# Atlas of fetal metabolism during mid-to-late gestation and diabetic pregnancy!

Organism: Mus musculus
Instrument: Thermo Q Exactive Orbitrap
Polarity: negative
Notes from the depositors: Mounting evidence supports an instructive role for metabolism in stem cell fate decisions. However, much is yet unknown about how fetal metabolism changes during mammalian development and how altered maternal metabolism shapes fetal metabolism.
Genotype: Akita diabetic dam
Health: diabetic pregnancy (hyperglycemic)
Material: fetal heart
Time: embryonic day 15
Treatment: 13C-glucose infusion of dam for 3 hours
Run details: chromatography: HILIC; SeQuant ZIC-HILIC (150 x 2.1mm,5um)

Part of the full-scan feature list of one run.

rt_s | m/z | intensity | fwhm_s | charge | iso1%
424 | 197.8071 | 5.3e5 | 19 | - | -
424 | 115.0024 | 2.8e5 | 38 | - | -
424 | 405.1245 | 2.6e5 | 16 | - | -
424 | 239.0768 | 2.3e5 | 25 | - | -
427 | 292.0721 | 1.8e6 | 19 | 1 | 8
427 | 397.1150 | 4.9e5 | 22 | 1 | 18
427 | 195.8100 | 4.1e5 | 19 | - | -
427 | 328.1246 | 3.6e5 | 22 | - | -
427 | 199.8042 | 2.6e5 | 19 | - | -
430 | 195.0502 | 1.3e7 | 25 | 1 | 7
430 | 298.1140 | 1.6e6 | 16 | 1 | 16
430 | 88.0391 | 1.4e6 | 9 | - | -
430 | 242.0795 | 8.9e5 | 16 | 1 | 6
430 | 436.1582 | 4.1e5 | 16 | 1 | 21
430 | 288.1199 | 2.7e5 | 25 | 1 | 12
430 | 219.0361 | 2.6e5 | 22 | - | -
430 | 304.1340 | 2.4e5 | 16 | - | -
433 | 215.0322 | 1.8e7 | 22 | 1 | 11
433 | 318.0955 | 1.3e7 | 18 | 1 | 9
433 | 171.0054 | 7.6e6 | 18 | 1 | 3
433 | 221.0522 | 2.4e6 | 22 | - | -
433 | 256.0952 | 1.2e6 | 18 | 1 | 8
433 | 154.0610 | 1.1e6 | 56 | 1 | 6
433 | 197.0212 | 9.6e5 | 18 | 1 | 6
433 | 387.1645 | 9.1e5 | 15 | 1 | 13
433 | 223.0493 | 7.9e5 | 22 | - | -
433 | 310.1142 | 6.4e5 | 12 | 1 | 15
433 | 310.1253 | 5.9e5 | 18 | 1 | 17
433 | 218.0421 | 5.6e5 | 22 | - | -
433 | 381.0718 | 2.5e5 | 22 | 1 | 16
433 | 190.0314 | 2.5e5 | 25 | 2 | 14
433 | 226.0479 | 2.3e5 | 18 | - | -
436 | 130.0497 | 2.7e6 | 15 | 1 | 5
436 | 179.0551 | 1.4e6 | 31 | 1 | 12
436 | 89.0231 | 1.3e6 | 43 | 1 | 7
436 | 334.0809 | 7.6e5 | 15 | 1 | 11
436 | 247.0585 | 6.3e5 | 15 | 1 | 9
436 | 211.0816 | 6.3e5 | 18 | 1 | 6
436 | 79.9555 | 2.4e5 | 9 | - | -
440 | 381.1097 | 1.7e6 | 18 | 1 | 9
440 | 367.1045 | 1.3e6 | 22 | 1 | 26
440 | 113.0231 | 7.4e5 | 37 | 1 | 11
440 | 364.0916 | 4.7e5 | 22 | 1 | 13
440 | 161.0444 | 4.4e5 | 34 | 1 | 12
440 | 71.0125 | 4.0e5 | 37 | 1 | 8
440 | 373.1248 | 3.4e5 | 25 | 1 | 14
440 | 366.1084 | 3.1e5 | 28 | - | -
440 | 399.1309 | 3.0e5 | 18 | 1 | 20
440 | 143.0337 | 2.9e5 | 34 | 1 | 10
440 | 506.1239 | 2.3e5 | 15 | - | -
442 | 304.0704 | 6.9e6 | 25 | 1 | 13
442 | 130.0609 | 4.1e6 | 22 | 1 | 4
442 | 123.9922 | 1.1e6 | 12 | 1 | 4
442 | 336.0966 | 9.4e5 | 19 | 1 | 8
442 | 505.1053 | 4.7e5 | 18 | - | -
442 | 630.1200 | 3.4e5 | 18 | - | -
442 | 91.0491 | 3.1e5 | 19 | - | -
442 | 307.0804 | 2.5e5 | 25 | 1 | 18
445 | 88.0391 | 7.8e6 | 22 | 1 | 3
445 | 79.9556 | 1.2e6 | 12 | - | -
445 | 124.0098 | 1.1e6 | 22 | 1 | 9
445 | 310.0906 | 9.2e5 | 25 | - | -
445 | 124.0122 | 4.7e5 | 28 | - | -
445 | 123.9872 | 4.5e5 | 18 | - | -
445 | 123.9852 | 2.5e5 | 12 | - | -
445 | 147.0670 | 2.5e5 | 15 | - | -
449 | 124.0061 | 1.9e8 | 24 | 1 | 0
449 | 249.0216 | 1.7e7 | 22 | 1 | 4
449 | 125.0094 | 4.1e6 | 24 | - | -
449 | 125.0055 | 1.3e6 | 24 | - | -
449 | 307.1144 | 6.5e5 | 28 | 1 | 19
449 | 163.9987 | 2.4e5 | 34 | - | -
452 | 499.0507 | 1.6e6 | 28 | 1 | 12
452 | 123.9696 | 9.2e5 | 16 | - | -
452 | 624.0651 | 7.3e5 | 28 | 1 | 18
452 | 124.0251 | 6.5e5 | 22 | - | -
452 | 125.0031 | 5.8e5 | 24 | - | -
452 | 749.0798 | 5.2e5 | 25 | 1 | 23
452 | 432.1286 | 4.8e5 | 28 | - | -
452 | 874.0947 | 3.8e5 | 22 | 1 | 46
452 | 123.9957 | 3.2e5 | 19 | - | -
452 | 124.0149 | 2.7e5 | 16 | - | -
452 | 124.0135 | 2.5e5 | 24 | - | -
452 | 288.0756 | 2.4e5 | 19 | 1 | 14
455 | 108.0112 | 1.1e6 | 22 | - | -
455 | 383.0994 | 5.1e5 | 47 | 1 | 20
455 | 325.1248 | 4.0e5 | 24 | 1 | 19
458 | 145.0607 | 1.5e7 | 25 | 1 | 8
458 | 346.0553 | 3.1e6 | 19 | 1 | 10
458 | 270.0651 | 1.2e6 | 25 | 1 | 14
458 | 124.0224 | 6.7e5 | 16 | - | -
458 | 471.0696 | 5.3e5 | 19 | 1 | 17
458 | 787.1160 | 4.5e5 | 22 | 1 | 29
458 | 124.0438 | 4.5e5 | 25 | - | -
458 | 270.0762 | 4.2e5 | 22 | 1 | 11
458 | 127.0501 | 3.4e5 | 25 | - | -
458 | 395.0794 | 2.4e5 | 25 | 1 | 19
461 | 662.1010 | 3.4e6 | 22 | 1 | 25
461 | 165.0182 | 3.0e6 | 22 | 1 | 8
461 | 540.0529 | 4.7e5 | 22 | 1 | 19
461 | 320.0652 | 3.2e5 | 25 | - | -
461 | 123.9969 | 2.6e5 | 12 | - | -
461 | 376.1008 | 2.3e5 | 22 | 1 | 19
464 | 131.0449 | 2.0e6 | 22 | 1 | 5
464 | 271.0038 | 5.9e5 | 37 | - | -
464 | 236.0770 | 2.7e5 | 28 | 1 | 17
467 | 218.0662 | 7.2e5 | 22 | 1 | 15
467 | 299.0243 | 3.0e5 | 22 | - | -
470 | 411.0743 | 1.4e6 | 22 | 1 | 18
470 | 661.1033 | 2.7e5 | 16 | - | -
477 | 263.0089 | 3.5e5 | 18 | - | -
477 | 231.0617 | 3.4e5 | 21 | 1 | 13
480 | 286.0599 | 5.6e7 | 25 | 1 | 14
480 | 292.0801 | 7.4e6 | 25 | 1 | 2
480 | 289.0699 | 2.0e6 | 25 | 1 | 16
480 | 573.1267 | 1.3e6 | 15 | 1 | 28
480 | 306.0762 | 7.5e5 | 25 | - | -
480 | 188.0555 | 7.5e5 | 21 | 1 | 12
480 | 291.0766 | 6.2e5 | 25 | - | -
480 | 579.1469 | 3.4e5 | 15 | 1 | 15
483 | 146.0446 | 5.2e7 | 12 | 1 | 18
483 | 96.9683 | 5.5e6 | 12 | - | -
483 | 214.0479 | 3.9e6 | 21 | 1 | 5
483 | 166.0168 | 3.5e6 | 25 | 1 | 6
483 | 104.0340 | 7.2e5 | 22 | 1 | 6
483 | 261.0727 | 3.6e5 | 18 | 1 | 18
483 | 286.0764 | 3.4e5 | 21 | - | -
483 | 286.0730 | 3.4e5 | 15 | - | -
483 | 286.0094 | 2.9e5 | 21 | 1 | 13
486 | 282.0286 | 5.0e5 | 25 | 1 | 8
486 | 200.0555 | 3.5e5 | 18 | 1 | 17
486 | 146.0261 | 3.5e5 | 22 | - | -
486 | 308.0982 | 2.7e5 | 15 | 1 | 24
489 | 174.0397 | 3.3e7 | 12 | - | -
489 | 244.0587 | 9.5e6 | 22 | 1 | 7
489 | 128.0341 | 2.4e6 | 18 | 1 | 12
489 | 182.0578 | 2.2e6 | 22 | 1 | 6
489 | 102.0547 | 1.3e6 | 18 | - | -
489 | 329.1114 | 1.2e6 | 15 | 1 | 20
489 | 469.1253 | 1.1e6 | 22 | 1 | 19
489 | 129.0181 | 5.7e5 | 15 | - | -
489 | 110.9840 | 5.6e5 | 18 | - | -
489 | 166.0281 | 5.1e5 | 18 | - | -
489 | 146.0383 | 5.0e5 | 15 | - | -
489 | 78.9577 | 4.9e5 | 22 | - | -
489 | 122.9840 | 4.8e5 | 22 | - | -
489 | 146.0399 | 4.7e5 | 13 | - | -
489 | 146.0507 | 3.4e5 | 18 | 1 | 16
489 | 146.0240 | 3.3e5 | 15 | - | -
489 | 293.0987 | 2.4e5 | 37 | 1 | 29
489 | 145.9971 | 2.3e5 | 12 | - | -
492 | 132.0289 | 3.4e7 | 13 | - | -
492 | 134.0459 | 4.8e5 | 28 | - | -
492 | 146.0389 | 4.1e5 | 18 | - | -
492 | 315.0805 | 3.0e5 | 15 | 1 | 31
492 | 225.0640 | 2.7e5 | 18 | - | -
492 | 168.0268 | 2.6e5 | 25 | 1 | 17
495 | 174.0872 | 3.6e5 | 22 | - | -
495 | 174.0159 | 3.4e5 | 22 | - | -
498 | 175.0431 | 3.8e6 | 19 | 1 | 16
498 | 130.0497 | 8.6e5 | 22 | 1 | 6
498 | 160.0603 | 5.1e5 | 19 | 1 | 8
498 | 114.0184 | 4.9e5 | 19 | 1 | 11
498 | 174.0654 | 3.5e5 | 22 | - | -
498 | 174.0322 | 3.5e5 | 19 | - | -
498 | 301.0649 | 3.4e5 | 19 | 1 | 34
498 | 132.0247 | 2.9e5 | 13 | - | -
498 | 174.0476 | 2.7e5 | 16 | - | -
498 | 131.9881 | 2.5e5 | 13 | - | -
498 | 173.9789 | 2.5e5 | 16 | - | -
501 | 132.0289 | 4.8e7 | 13 | 1 | 15
501 | 115.0024 | 8.6e5 | 22 | 1 | 12
501 | 88.0391 | 7.7e5 | 22 | 1 | 10
501 | 315.0956 | 5.7e5 | 19 | 1 | 21
504 | 287.0495 | 1.1e6 | 16 | - | -
504 | 366.0671 | 2.8e5 | 19 | 1 | 18
508 | 154.0110 | 3.6e5 | 19 | 1 | 16
508 | 304.0436 | 3.1e5 | 16 | 1 | 24
508 | 558.0632 | 2.6e5 | 16 | 1 | 19
511 | 129.0181 | 4.7e6 | 35 | 1 | 5
511 | 171.0053 | 2.0e6 | 19 | 1 | 6
511 | 487.0991 | 8.4e5 | 19 | 1 | 17
511 | 111.0075 | 4.8e5 | 32 | 1 | 6
511 | 165.0393 | 3.2e5 | 38 | 1 | 7
514 | 191.0188 | 1.1e7 | 32 | 1 | 7
514 | 147.0287 | 7.2e6 | 41 | - | -
514 | 209.0296 | 4.9e6 | 29 | 1 | 6
514 | 87.0074 | 6.1e5 | 22 | 1 | 4
514 | 363.0331 | 4.7e5 | 19 | 1 | 13
514 | 381.0435 | 3.8e5 | 16 | 1 | 24
514 | 429.0574 | 3.1e5 | 16 | 1 | 9
514 | 85.0282 | 2.5e5 | 35 | - | -
517 | 401.0566 | 2.4e6 | 22 | 1 | 14
517 | 419.0674 | 1.8e6 | 22 | 1 | 14
517 | 383.0463 | 1.2e6 | 22 | 1 | 15
517 | 78.9576 | 5.0e5 | 10 | - | -
521 | 323.0281 | 5.7e5 | 19 | 1 | 12
521 | 175.0238 | 2.4e5 | 22 | 1 | 13
524 | 210.0279 | 8.7e6 | 19 | 1 | 4
524 | 606.0734 | 6.3e6 | 19 | 1 | 23
524 | 298.0234 | 3.7e6 | 32 | 1 | 8
524 | 316.0339 | 3.3e6 | 25 | 1 | 8
524 | 426.0217 | 2.2e6 | 22 | 1 | 11
524 | 361.0174 | 8.3e5 | 16 | 1 | 13
524 | 302.5332 | 7.3e5 | 19 | 2 | 21
524 | 192.0171 | 7.2e5 | 16 | - | -
524 | 379.0279 | 6.3e5 | 16 | 1 | 13
524 | 232.0099 | 4.1e5 | 19 | - | -
524 | 148.0320 | 3.8e5 | 41 | - | -
524 | 112.0391 | 3.1e5 | 35 | 1 | 9
527 | 117.0181 | 2.6e6 | 19 | 1 | 9
527 | 168.9897 | 6.9e5 | 19 | 1 | 6
527 | 613.1390 | 3.6e5 | 19 | 1 | 23
530 | 243.0271 | 3.9e5 | 16 | 1 | 7
533 | 351.0471 | 3.0e5 | 16 | - | -
536 | 398.1298 | 2.3e5 | 19 | 1 | 16
539 | 140.0106 | 1.6e7 | 19 | 1 | 2
539 | 281.0306 | 3.1e6 | 13 | 1 | 5
539 | 101.0231 | 6.7e5 | 19 | - | -
539 | 303.0125 | 6.2e5 | 16 | - | -
539 | 347.0393 | 4.3e5 | 19 | 1 | 13
539 | 444.0314 | 3.9e5 | 13 | - | -
539 | 239.0339 | 3.4e5 | 19 | 1 | 7
539 | 161.9927 | 2.9e5 | 19 | - | -
539 | 422.0497 | 2.8e5 | 13 | - | -
543 | 145.0131 | 2.7e6 | 16 | 1 | 14
543 | 320.0747 | 5.6e5 | 13 | - | -
543 | 193.0345 | 3.1e5 | 20 | - | -
543 | 217.9884 | 2.7e5 | 16 | - | -
546 | 179.0552 | 2.7e6 | 20 | 1 | 6
546 | 333.0589 | 9.3e5 | 16 | 1 | 10
546 | 229.0113 | 8.0e5 | 23 | 1 | 9
546 | 259.9704 | 3.0e5 | 16 | - | -
549 | 96.9683 | 1.1e7 | 27 | 1 | 0
549 | 237.9882 | 1.7e6 | 16 | 1 | 2
549 | 277.0327 | 6.5e5 | 13 | - | -
549 | 115.0024 | 6.0e5 | 10 | - | -
549 | 174.9459 | 3.9e5 | 17 | - | -
549 | 326.9883 | 3.4e5 | 17 | - | -
549 | 335.9652 | 2.6e5 | 14 | - | -
549 | 288.9964 | 2.4e5 | 14 | - | -
553 | 176.9350 | 1.6e6 | 27 | - | -
553 | 78.9577 | 1.2e6 | 55 | - | -
553 | 254.9129 | 5.8e5 | 33 | - | -
553 | 296.0078 | 4.8e5 | 90 | 1 | 9
556 | 133.0129 | 4.0e7 | 10 | - | -
556 | 194.9456 | 6.9e6 | 27 | - | -
556 | 292.9232 | 2.9e6 | 20 | - | -
556 | 356.9990 | 9.3e5 | 30 | 1 | 11
556 | 387.1170 | 5.0e5 | 20 | 1 | 14
556 | 314.9050 | 4.0e5 | 33 | - | -
556 | 390.8999 | 3.4e5 | 20 | - | -
556 | 334.8792 | 2.7e5 | 33 | - | -
560 | 445.0525 | 1.0e6 | 20 | 1 | 13
560 | 133.0291 | 5.1e5 | 20 | 1 | 16
560 | 412.8817 | 4.1e5 | 27 | - | -
560 | 133.0089 | 3.8e5 | 17 | 1 | 16
560 | 132.9976 | 3.3e5 | 23 | 1 | 18
560 | 133.0078 | 3.2e5 | 20 | 1 | 19
563 | 96.9683 | 1.2e7 | 27 | 1 | 0
563 | 134.0163 | 9.4e6 | 20 | 1 | 5
563 | 115.0025 | 4.5e6 | 20 | 1 | 10
563 | 135.0197 | 3.7e6 | 20 | 1 | 15
563 | 230.9906 | 6.4e5 | 20 | 1 | 17
563 | 132.9960 | 5.1e5 | 23 | 1 | 12
563 | 133.0070 | 4.4e5 | 13 | 1 | 14
563 | 168.9897 | 3.9e5 | 17 | 1 | 7
563 | 133.0310 | 3.7e5 | 17 | - | -
563 | 133.0183 | 3.6e5 | 20 | 1 | 18
563 | 133.0172 | 2.5e5 | 20 | 1 | 13
563 | 71.0125 | 2.5e5 | 20 | 1 | 12
566 | 259.0222 | 2.2e6 | 30 | 1 | 12
566 | 387.0095 | 8.3e5 | 16 | 1 | 16
569 | 289.0328 | 2.0e6 | 20 | 1 | 18
569 | 165.0183 | 1.4e6 | 20 | 1 | 9
569 | 216.9277 | 3.9e5 | 43 | - | -
573 | 189.0508 | 2.5e5 | 17 | - | -
576 | 207.0139 | 2.6e6 | 30 | 1 | 6
579 | 152.9852 | 5.0e6 | 16 | 1 | 3
579 | 135.0287 | 3.6e6 | 37 | 1 | 4
579 | 565.0467 | 2.6e6 | 20 | 1 | 25
579 | 314.0185 | 2.4e6 | 40 | 1 | 8
579 | 361.0079 | 4.8e5 | 20 | 1 | 11
583 | 195.9913 | 4.4e6 | 20 | 1 | 4
583 | 404.0135 | 1.4e6 | 20 | 1 | 12
583 | 124.0061 | 1.1e6 | 23 | - | -
583 | 152.0011 | 6.6e5 | 23 | 1 | 6
583 | 426.0219 | 4.2e5 | 26 | 1 | 11
583 | 603.9646 | 3.7e5 | 20 | 1 | 13
583 | 263.4752 | 3.1e5 | 23 | 2 | 23
586 | 505.9874 | 6.0e6 | 23 | 1 | 12
586 | 527.9547 | 5.4e5 | 23 | 1 | 29
586 | 362.0504 | 3.3e5 | 20 | 1 | 13
586 | 402.9944 | 3.1e5 | 20 | 1 | 13
596 | 259.0222 | 5.6e6 | 20 | 1 | 12
596 | 356.9990 | 1.1e6 | 20 | 1 | 12
596 | 265.0424 | 3.9e5 | 20 | - | -
596 | 519.0512 | 3.9e5 | 13 | 1 | 22
596 | 262.0323 | 2.7e5 | 20 | 1 | 19
599 | 241.0591 | 5.5e5 | 31 | 1 | 7
603 | 303.0832 | 9.5e5 | 17 | 1 | 12
603 | 184.9846 | 6.2e5 | 27 | 1 | 7
603 | 401.0599 | 4.9e5 | 17 | 1 | 13
606 | 316.0339 | 2.4e5 | 21 | 1 | 8
610 | 166.0533 | 1.0e6 | 24 | - | -
613 | 289.0676 | 1.1e6 | 18 | 1 | 10
613 | 146.0447 | 4.3e5 | 14 | 1 | 5
613 | 190.0349 | 4.1e5 | 14 | - | -
613 | 271.0571 | 2.3e5 | 21 | 1 | 10
617 | 88.9867 | 8.3e5 | 11 | - | -
620 | 209.0296 | 7.5e5 | 24 | 1 | 6
620 | 165.0394 | 3.3e5 | 27 | 1 | 7
623 | 200.9855 | 3.6e5 | 27 | 1 | 7
627 | 611.1438 | 1.2e7 | 17 | 1 | 26
627 | 88.9868 | 6.3e6 | 17 | 1 | 2
627 | 305.0685 | 2.2e6 | 17 | 2 | 24
627 | 633.1262 | 9.7e5 | 20 | 1 | 24
627 | 709.1171 | 5.5e5 | 27 | 1 | 28
627 | 210.9716 | 3.3e5 | 17 | - | -
627 | 731.1006 | 2.5e5 | 23 | 1 | 28
630 | 96.9588 | 7.9e5 | 10 | - | -
630 | 166.9741 | 5.3e5 | 20 | 1 | 7
630 | 288.9495 | 2.6e5 | 20 | - | -
633 | 88.9867 | 5.9e6 | 20 | 1 | 2
637 | 138.9695 | 6.8e5 | 16 | - | -
637 | 264.9423 | 2.7e5 | 16 | - | -
640 | 194.9267 | 4.2e6 | 13 | - | -
640 | 216.9088 | 7.4e5 | 17 | - | -
640 | 118.9408 | 4.2e5 | 23 | - | -
640 | 174.9365 | 4.0e5 | 17 | - | -
640 | 196.9224 | 3.4e5 | 13 | - | -
640 | 98.9546 | 2.9e5 | 17 | - | -
643 | 270.9252 | 2.4e5 | 20 | - | -
647 | 173.0082 | 8.4e5 | 20 | 1 | 17
647 | 482.9606 | 4.3e5 | 27 | 1 | 14
647 | 129.0181 | 3.1e5 | 20 | 1 | 17
653 | 191.0189 | 4.3e6 | 21 | 1 | 18
668 | 338.9883 | 2.5e5 | 39 | 1 | 14
689 | 94.9793 | 1.3e6 | 32 | - | -
714 | 323.1456 | 3.2e5 | 24 | 1 | 11
717 | 172.9570 | 6.4e5 | 121 | - | -
721 | 94.9793 | 1.3e6 | 47 | - | -
724 | 145.0971 | 2.5e6 | 20 | 1 | 6
724 | 319.0630 | 3.2e5 | 23 | - | -
724 | 185.0898 | 2.5e5 | 27 | 1 | 6
727 | 265.0569 | 2.4e5 | 23 | 1 | 6
734 | 194.9051 | 9.1e5 | 68 | - | -
737 | 116.9273 | 1.1e6 | 71 | - | -
747 | 342.0438 | 2.9e5 | 17 | 1 | 14
747 | 209.0084 | 2.6e5 | 20 | 1 | 10
751 | 320.0620 | 1.7e6 | 17 | 1 | 12
751 | 302.0515 | 3.4e5 | 17 | 1 | 13
754 | 173.1035 | 3.0e6 | 27 | 1 | 7
757 | 195.0855 | 5.1e5 | 27 | 1 | 7
778 | 187.1192 | 2.7e5 | 27 | 1 | 8
813 | 172.9570 | 5.5e5 | 130 | - | -
820 | 166.0533 | 1.3e6 | 310 | - | -
827 | 94.9793 | 1.2e6 | 39 | - | -
838 | 238.8914 | 8.0e5 | 29 | - | -
838 | 260.8735 | 2.4e5 | 25 | - | -
849 | 318.8577 | 6.3e5 | 25 | - | -
880 | 156.9420 | 3.5e5 | 185 | - | -
880 | 90.9701 | 3.1e5 | 367 | - | -
880 | 94.9917 | 3.0e5 | 49 | - | -
912 | 94.9917 | 3.2e5 | 28 | - | -
919 | 222.9144 | 2.5e5 | 165 | - | -
929 | 94.9917 | 3.5e5 | 45 | - | -
932 | 100.9843 | 1.9e6 | 38 | - | -
936 | 140.9769 | 4.7e5 | 48 | - | -
946 | 440.8597 | 8.8e5 | 30 | 1 | 7
949 | 400.8672 | 3.4e6 | 27 | 1 | 5
949 | 347.8853 | 1.5e6 | 24 | 1 | 5
949 | 367.8814 | 1.3e6 | 24 | 1 | 5
949 | 612.7954 | 1.1e6 | 24 | 1 | 9
949 | 824.7243 | 8.1e5 | 24 | 1 | 12
949 | 506.8311 | 7.0e5 | 24 | 1 | 8
949 | 579.8092 | 4.4e5 | 21 | 1 | 13
949 | 685.7727 | 3.4e5 | 21 | 1 | 16
949 | 546.8238 | 3.1e5 | 27 | - | -
953 | 718.7599 | 5.4e5 | 21 | 1 | 11
953 | 665.7776 | 4.7e5 | 21 | 1 | 12
953 | 930.6884 | 4.2e5 | 21 | 1 | 12
953 | 559.8132 | 4.2e5 | 24 | 1 | 9
953 | 632.7909 | 3.0e5 | 21 | 1 | 12
953 | 738.7555 | 2.6e5 | 21 | - | -
953 | 771.7417 | 2.4e5 | 21 | 1 | 28
956 | 100.9843 | 2.1e7 | 10 | 1 | 1
956 | 138.9402 | 6.1e5 | 10 | - | -
960 | 122.9663 | 2.1e7 | 24 | 1 | 1
960 | 188.9384 | 1.4e7 | 21 | 1 | 2
960 | 228.9313 | 8.8e6 | 21 | 1 | 2
960 | 140.9769 | 7.3e6 | 24 | 1 | 1
960 | 184.9669 | 6.7e6 | 24 | 1 | 2
960 | 166.9563 | 6.2e6 | 24 | 1 | 2
960 | 206.9491 | 5.2e6 | 21 | 1 | 2
960 | 294.9032 | 3.3e6 | 31 | 1 | 3
960 | 162.9590 | 3.3e6 | 21 | - | -
960 | 334.8957 | 2.5e6 | 34 | 1 | 4
960 | 312.9139 | 1.2e6 | 31 | 1 | 4
960 | 171.9593 | 1.1e6 | 21 | - | -
